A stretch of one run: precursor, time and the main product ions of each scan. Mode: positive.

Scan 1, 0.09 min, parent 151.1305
93.0799	3
97.9696	3
120.0800	11
122.0972	4
123.0993	3
127.0153	3
134.0955	45
135.1036	100
136.1077	18
151.1311	10

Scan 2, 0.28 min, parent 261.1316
114.0966	7
131.0004	8
144.9572	9
172.0221	7
172.9761	7
188.9720	7
194.9666	8
229.0355	10
231.1414	8
261.1308	100

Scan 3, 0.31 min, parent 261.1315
161.0163	12
161.9166	10
170.0674	10
174.9906	13
194.0230	10
196.9335	12
218.1521	14
238.9431	11
257.1097	10
261.1293	100

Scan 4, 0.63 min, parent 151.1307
91.0518	4
108.0811	5
120.0797	20
122.0935	4
132.0030	4
134.0961	35
135.1038	100
136.1062	10
137.1071	6
151.1327	12

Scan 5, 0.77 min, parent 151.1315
93.0759	4
109.0806	5
116.9371	4
120.0792	11
129.0148	3
132.0045	3
134.0967	40
135.1033	100
136.1055	6
151.1299	13

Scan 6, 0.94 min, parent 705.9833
458.2328	13
476.9784	12
538.3986	13
571.4567	14
602.0153	27
603.0535	14
644.0115	100
645.0094	19
645.0506	13
705.9827	13

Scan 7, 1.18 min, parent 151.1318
91.0632	10
110.9741	12
117.0615	10
120.9657	11
122.0979	10
132.0016	14
134.0968	57
135.1030	100
136.1090	28
151.1307	53

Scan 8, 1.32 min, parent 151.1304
110.9805	10
111.0119	19
112.9516	11
120.0796	15
131.0005	12
132.0015	20
134.0971	25
135.1024	100
136.1076	39
151.1312	47

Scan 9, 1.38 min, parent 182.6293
101.9502	14
113.9612	16
122.0561	14
140.9663	16
141.9590	100
148.9548	13
150.0669	13
159.9825	13
164.9442	14
164.9723	15

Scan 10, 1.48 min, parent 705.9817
262.9344	9
333.9977	10
338.9113	11
380.4546	11
602.0292	11
610.9235	10
644.0128	100
644.2000	10
645.0141	13
705.9713	11

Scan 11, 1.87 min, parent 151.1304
95.0836	10
106.0077	11
108.0791	10
117.0664	9
120.0820	19
132.0039	19
134.0949	51
135.1031	100
136.1073	52
139.0522	11

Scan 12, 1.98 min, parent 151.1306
110.0056	15
120.0766	17
122.0957	19
129.0240	15
132.0018	22
134.0970	48
135.1033	100
136.1058	53
137.1088	16
151.1304	32

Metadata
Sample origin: Streptococcus pneumoniae
Instrument: maXis
Run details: material: biofilm extract
Title: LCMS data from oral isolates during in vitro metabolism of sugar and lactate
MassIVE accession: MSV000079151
